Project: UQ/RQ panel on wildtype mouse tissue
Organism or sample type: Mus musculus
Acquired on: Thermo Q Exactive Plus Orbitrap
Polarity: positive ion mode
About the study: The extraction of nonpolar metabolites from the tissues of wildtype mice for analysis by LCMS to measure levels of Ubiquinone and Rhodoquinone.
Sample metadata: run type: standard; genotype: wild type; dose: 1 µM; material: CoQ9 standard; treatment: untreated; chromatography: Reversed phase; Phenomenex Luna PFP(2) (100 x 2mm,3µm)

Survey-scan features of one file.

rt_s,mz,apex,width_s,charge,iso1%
8,647.460,1.8e5,1,1,49
12,663.454,1.0e6,1,1,47
12,647.459,4.7e5,1,1,43
12,680.481,1.8e5,1,1,50
12,708.509,1.7e5,1,1,51
13,641.366,4.0e4,3,1,38
15,701.410,6.5e4,4,1,41
17,647.460,5.5e4,2,-,-
27,701.410,7.0e4,4,1,45
27,628.535,3.9e4,2,-,-
27,641.364,3.7e4,5,1,38
29,608.387,3.6e4,2,1,32
29,647.460,5.6e4,4,1,47
32,741.468,3.8e4,3,1,45
39,647.460,4.6e4,5,-,-
40,616.464,7.7e4,3,1,37
42,674.506,6.3e4,2,1,41
43,732.549,3.8e4,3,1,46
46,663.455,3.1e5,1,1,51
46,647.460,1.4e5,1,1,46
46,680.482,5.1e4,1,1,48
46,708.505,4.5e4,2,-,-
48,704.517,4.7e4,2,1,34
49,660.490,4.7e4,2,1,39
50,616.464,4.4e4,2,1,35
53,768.539,8.9e5,2,1,50
53,773.494,6.4e5,2,1,48
53,751.512,3.0e5,2,1,72
53,796.568,2.0e5,2,1,49
53,789.469,8.6e4,2,-,-
55,663.454,7.4e5,1,1,50
55,647.459,3.5e5,1,1,42
55,708.493,1.8e5,2,1,41
55,680.482,1.2e5,1,1,48
55,741.468,4.8e4,1,1,38
55,641.367,3.9e4,4,1,34
57,810.562,3.6e4,3,1,48
58,620.438,1.4e5,2,1,36
59,766.534,5.0e4,4,1,50
60,722.505,6.2e4,4,1,49
61,701.409,4.4e4,3,1,53
62,678.480,6.9e4,4,1,46
64,634.454,7.0e4,4,1,39
65,647.460,5.3e4,2,1,48
71,647.459,2.5e5,1,1,50
71,680.482,1.1e5,1,1,40
71,741.468,1.0e5,1,1,48
71,641.367,9.4e4,1,1,37
71,708.508,8.3e4,1,1,47
71,729.418,6.1e4,1,1,30
71,625.395,5.1e4,1,1,39
71,669.420,4.4e4,1,1,33
71,701.409,4.3e4,3,-,-
71,713.445,3.7e4,1,-,-
71,663.454,4.2e5,1,1,48
71,685.395,3.7e4,3,-,-
82,701.410,4.1e4,5,1,48
88,647.460,4.4e4,3,1,44
99,663.455,9.6e5,0,1,51
99,647.460,5.4e5,0,1,48
99,680.482,2.0e5,0,1,41
99,708.510,1.6e5,1,1,46
99,641.367,4.9e4,5,1,30
99,685.394,4.3e4,6,-,-
99,701.410,4.2e4,6,1,49
109,663.455,4.0e5,1,1,50
109,647.461,1.5e5,1,1,51
109,680.482,7.1e4,1,1,50
109,708.508,6.4e4,1,1,40
109,628.542,3.9e4,68,-,-
110,641.367,3.7e4,2,1,36
122,647.460,4.7e4,4,1,54
124,663.455,1.4e5,6,-,-
132,647.460,3.9e4,4,1,58
134,701.410,4.1e4,3,-,-
138,647.460,4.2e4,4,1,50
144,663.455,4.7e5,1,1,48
144,647.460,1.8e5,0,1,47
144,680.482,7.6e4,1,1,46
144,708.507,6.5e4,1,-,-
145,641.367,3.8e4,3,1,36
145,701.410,4.3e4,5,1,50
153,663.455,5.2e5,1,1,48
153,647.460,2.4e5,0,1,52
153,680.482,1.2e5,1,1,43
153,641.367,1.0e5,1,1,39
153,708.508,9.8e4,1,1,47
153,685.391,9.6e4,1,-,-
153,729.419,7.9e4,1,1,42
153,625.394,5.9e4,1,1,33
153,773.444,5.5e4,1,-,-
153,669.419,5.3e4,1,1,39
153,713.445,3.9e4,0,-,-
161,647.460,4.8e4,4,1,54
162,663.455,1.5e5,4,-,-
169,647.460,4.1e4,4,1,49
174,663.455,4.8e5,1,1,48
174,647.460,1.9e5,0,1,48
174,680.482,7.5e4,1,1,40
174,708.507,7.0e4,1,-,-
175,701.410,4.2e4,5,-,-
184,647.461,4.9e4,6,-,-
186,641.367,3.9e4,6,1,34
201,663.455,2.5e5,5,-,-
201,647.460,7.7e4,4,1,50
201,680.482,4.4e4,5,1,43
201,665.460,4.0e4,5,-,-
218,663.455,2.5e5,4,1,49
218,647.460,6.5e4,6,1,44
218,680.483,3.8e4,5,1,43
235,786.604,7.3e4,20,1,44
236,788.617,7.7e4,27,1,50
237,760.586,8.2e4,20,-,-
237,815.711,5.1e4,20,-,-
237,814.648,4.1e4,14,-,-
242,758.579,4.3e4,22,-,-
242,601.530,4.4e4,7,-,-
242,761.593,3.6e4,20,-,-
245,675.678,6.2e5,2,1,50
245,796.652,9.9e4,4,1,73
245,628.196,9.1e5,2,1,57
245,796.646,1.3e5,6,1,58
245,817.467,6.4e4,23,1,53
245,775.621,5.6e4,4,-,-
245,753.635,4.4e4,5,-,-
245,679.481,3.7e4,11,-,-
246,812.504,1.2e5,9,1,58
247,766.531,4.1e4,21,-,-
247,774.595,3.8e4,9,-,-
248,634.451,8.0e4,42,-,-
248,614.483,5.4e4,19,-,-
248,658.511,4.7e4,34,-,-
248,872.778,3.9e4,15,-,-
249,896.761,4.0e4,5,-,-
250,620.438,2.7e5,22,1,33
250,752.503,9.0e4,21,1,42
250,628.499,9.0e4,15,-,-
250,678.479,8.6e4,41,-,-
250,642.514,8.1e4,12,-,-
250,672.527,8.1e4,14,1,52
250,722.502,7.1e4,22,1,40
250,644.500,6.6e4,27,1,46
250,716.553,5.8e4,18,-,-
250,610.620,5.6e4,9,1,40
250,612.505,5.2e4,12,1,39
250,796.524,5.1e4,6,-,-
250,730.563,4.8e4,20,-,-
250,616.468,4.2e4,27,-,-
250,732.557,4.2e4,14,1,49
250,874.800,3.6e4,20,-,-
250,870.544,2.6e5,2,-,-
250,686.542,5.8e4,9,-,-
250,656.525,4.5e4,7,-,-
250,744.583,4.1e4,12,-,-
251,707.026,3.8e4,10,-,-
251,677.496,6.6e4,8,-,-
251,619.447,5.7e4,9,-,-
251,700.557,4.8e4,10,-,-
251,600.473,4.6e4,14,-,-
252,729.417,1.3e5,29,-,-
252,773.448,8.8e4,21,-,-
252,907.702,4.5e4,7,1,85
252,605.407,4.0e4,3,-,-
253,735.544,6.1e4,9,-,-
253,632.987,7.6e4,12,2,63
253,856.518,7.1e4,7,1,45
254,648.480,6.3e4,9,2,53
254,678.003,3.8e4,10,1,26
255,702.216,1.1e6,2,1,63
255,690.530,2.3e5,9,-,-
255,607.390,7.8e4,2,1,43
255,730.422,4.9e4,28,-,-
255,765.066,3.7e4,10,1,27
255,674.516,3.1e5,2,1,51
255,641.366,2.2e5,32,1,33
255,685.395,1.9e5,14,-,-
255,702.542,9.7e4,3,1,54
255,706.520,6.3e4,10,-,-
255,793.580,5.6e4,11,2,57
255,603.966,5.3e4,12,1,25
255,764.555,5.0e4,11,-,-
255,757.455,4.9e4,19,-,-
255,626.396,4.8e4,19,-,-
255,822.597,4.3e4,5,2,66
255,670.411,4.2e4,9,-,-
255,879.286,3.9e4,9,-,-
255,736.045,3.9e4,9,1,26
255,813.625,3.9e4,10,-,-
255,841.668,3.6e4,7,-,-
256,603.456,7.8e4,10,-,-
256,796.542,4.1e4,10,1,57
256,962.626,8.2e4,4,1,65
256,679.467,4.8e4,8,-,-
257,632.485,1.2e5,13,-,-
258,671.200,9.6e4,2,-,-
258,881.291,3.8e4,9,-,-
258,748.567,1.6e5,9,1,55
258,661.511,1.4e5,12,2,70
258,720.550,7.6e4,10,-,-
258,691.533,6.4e4,7,2,44
259,922.755,5.4e4,11,-,-
259,688.525,5.2e4,23,-,-
259,657.510,4.5e4,34,-,-
259,710.483,4.1e4,6,-,-
259,824.667,3.8e4,6,-,-
260,777.589,1.3e5,8,2,87
260,691.029,1.2e5,10,1,23
260,662.519,5.4e4,12,2,54
261,719.549,1.5e5,9,2,85
261,695.444,1.4e5,2,-,-
261,749.071,1.1e5,9,1,25
261,806.608,9.9e4,7,2,91
261,712.467,9.6e4,2,-,-
261,615.592,3.7e4,3,-,-
261,724.503,1.4e5,2,1,61
261,835.629,7.2e4,7,1,56
261,670.426,3.6e4,4,-,-
262,776.234,7.4e5,2,1,74
262,679.451,2.6e5,3,-,-
262,604.446,1.3e5,2,-,-
262,621.432,6.3e4,17,-,-
262,618.418,5.0e4,5,-,-
262,797.164,4.3e4,2,1,68
263,864.645,6.0e4,10,2,79
263,618.425,3.9e4,4,-,-
263,836.131,6.1e4,7,-,-
264,704.565,2.3e5,2,-,-
266,882.680,4.8e4,7,-,-
266,940.757,3.7e4,5,-,-
266,685.418,1.8e5,20,-,-
266,669.418,1.1e5,52,-,-
266,632.640,7.1e4,40,1,41
266,626.397,5.6e4,32,-,-
266,752.516,5.6e4,14,-,-
266,882.666,4.8e4,14,-,-
266,906.665,4.2e4,23,-,-
266,941.728,4.2e4,21,-,-
266,951.705,4.0e4,12,-,-
266,872.773,3.8e4,16,1,51
266,757.474,3.8e4,7,-,-
266,699.396,3.7e4,21,-,-
266,841.699,3.7e4,15,-,-
267,923.744,6.1e4,6,-,-
269,660.538,1.0e5,2,1,51
269,630.622,6.2e4,31,-,-
271,850.253,5.8e5,3,1,79
271,855.241,5.6e4,3,-,-
271,871.183,4.6e4,4,1,79
272,713.441,8.9e4,37,1,32
272,939.742,7.9e4,19,-,-
272,712.460,5.6e4,5,-,-
272,695.447,3.8e4,4,1,33
272,916.673,3.7e4,5,-,-
272,830.634,3.7e4,6,1,76
272,629.484,3.6e4,4,-,-
273,607.393,3.2e5,3,-,-
273,652.450,1.4e5,3,1,46
273,655.494,3.9e4,25,-,-
274,631.494,4.4e5,2,1,43
274,659.529,2.2e5,2,-,-
274,609.423,8.0e4,3,-,-
274,673.500,5.7e4,4,1,49
274,633.515,5.0e4,2,-,-
274,649.449,4.9e4,9,-,-
274,654.473,4.4e4,2,-,-
274,706.626,4.1e4,10,1,53
274,603.455,3.9e4,5,1,32
274,730.249,3.8e4,2,1,58
275,792.637,8.3e4,2,-,-
275,927.710,4.3e4,6,-,-
275,773.434,4.2e4,4,-,-
275,929.689,4.0e4,7,-,-
275,629.471,3.7e4,7,-,-
275,618.316,1.5e5,2,1,35
275,601.517,5.2e4,41,-,-
275,932.675,3.7e4,4,-,-
275,671.462,3.7e4,9,-,-
276,647.461,3.3e5,3,1,44
276,692.517,7.3e4,2,-,-
276,764.672,3.6e4,12,1,53
277,762.603,1.1e5,2,1,55
277,961.797,4.9e4,4,-,-
277,960.775,4.8e4,3,-,-
278,610.628,6.5e4,3,-,-
278,662.597,4.4e4,6,-,-
279,916.736,8.2e4,2,-,-
280,621.439,6.1e4,4,-,-
280,887.699,5.9e4,14,-,-
280,841.693,4.9e4,8,1,73
280,857.658,4.6e4,73,1,78
280,863.624,4.4e4,5,-,-
280,813.619,4.3e4,2,-,-
280,778.687,4.2e4,10,1,51
280,720.641,3.9e4,5,1,65
280,787.587,3.7e4,28,-,-
280,880.740,3.6e4,5,-,-
280,618.564,6.3e4,4,1,32
280,676.609,3.6e4,6,1,54
281,623.386,3.4e5,3,1,42
281,924.270,1.8e5,3,1,88
281,752.523,1.3e5,7,-,-
281,724.505,9.1e4,3,-,-
281,872.733,7.4e4,3,1,63
281,924.770,6.8e4,7,-,-
281,696.474,5.3e4,4,-,-
281,811.569,4.5e4,13,-,-
281,855.644,4.0e4,18,-,-
281,945.199,3.7e4,2,-,-
281,890.666,3.6e4,4,-,-
282,921.745,2.3e5,311,-,-
282,907.680,2.0e5,40,-,-
282,892.696,1.6e5,13,-,-
282,625.394,1.5e5,45,-,-
282,936.716,1.2e5,236,-,-
282,774.576,9.1e4,5,-,-
282,925.694,6.8e4,10,-,-
282,929.669,5.9e4,9,-,-
282,943.721,5.3e4,34,1,65
282,819.590,4.8e4,7,-,-
282,773.446,4.5e4,7,-,-
282,662.443,3.8e4,8,-,-
282,766.377,1.3e5,4,1,57
282,773.583,1.2e5,4,-,-
282,615.623,7.1e4,29,-,-
282,914.734,7.0e4,64,-,-
282,882.663,6.5e4,28,-,-
282,765.383,5.8e4,4,-,-
282,773.435,5.5e4,12,-,-
282,621.430,5.1e4,7,-,-
282,863.635,4.5e4,22,1,60
282,953.729,4.5e4,17,-,-
282,707.486,4.1e4,9,-,-
282,901.686,3.9e4,8,-,-
283,663.454,5.2e7,4,1,47
283,680.480,1.4e7,4,1,48
283,685.434,6.3e6,4,1,46
283,701.408,4.6e6,3,1,48
283,736.542,2.4e6,5,1,53
283,607.391,1.6e6,4,1,42
283,726.461,1.2e6,3,1,48
283,732.939,5.3e5,3,2,96
283,807.405,3.8e5,4,1,74
283,663.689,3.4e5,4,1,47
283,663.220,3.3e5,4,1,49
283,806.404,2.8e5,4,-,-
283,797.378,1.9e5,4,-,-
283,753.438,1.7e5,2,1,49
283,691.908,1.6e5,3,-,-
283,752.950,1.4e5,3,-,-
283,722.513,1.4e5,7,1,61
283,798.367,1.3e5,4,1,71
283,753.954,1.3e5,3,1,27
283,663.756,1.1e5,4,1,48
283,663.153,1.1e5,4,1,51
283,934.700,9.8e4,44,-,-
283,796.376,9.4e4,4,-,-
283,741.460,7.5e4,4,1,52
283,680.236,7.3e4,3,1,61
283,648.421,7.2e4,2,-,-
283,775.565,6.9e4,8,1,71
283,670.412,5.9e4,10,-,-
283,721.504,5.8e4,7,-,-
283,663.822,5.7e4,4,3,101
283,649.436,5.5e4,12,-,-
283,814.645,4.5e4,11,1,74
283,681.726,4.5e4,4,-,-
283,960.695,4.2e4,2,-,-
283,685.190,4.1e4,3,-,-
283,769.391,3.8e4,3,-,-
283,850.376,3.6e4,2,-,-
283,708.511,6.2e6,5,1,49
283,750.522,5.5e5,7,1,51
283,792.602,3.8e5,5,1,62
283,762.557,3.3e5,5,1,56
283,836.573,2.1e5,5,1,64
283,975.769,2.1e5,5,1,65
283,731.490,2.0e5,7,-,-
283,908.685,1.4e5,241,-,-
283,906.698,1.1e5,5,-,-
283,886.712,6.7e4,28,-,-
283,706.500,5.3e4,5,-,-
283,949.705,5.0e4,5,-,-
283,942.712,4.2e4,5,-,-
283,766.535,4.2e4,10,-,-
284,833.585,7.9e4,5,-,-
285,861.627,5.3e4,9,-,-
285,835.581,4.9e4,9,-,-
285,734.651,4.0e4,7,-,-
285,888.750,3.7e4,5,-,-
285,632.581,5.1e4,3,-,-
286,887.709,5.1e4,4,-,-
286,605.522,3.9e4,5,-,-
286,658.605,3.6e4,5,-,-
287,690.628,5.6e4,6,1,40
288,882.673,5.7e4,8,-,-
288,677.471,4.7e4,17,-,-
289,748.672,4.6e4,7,1,42
290,601.520,4.2e4,21,-,-
290,924.765,5.4e4,10,-,-
290,872.765,4.2e4,25,-,-
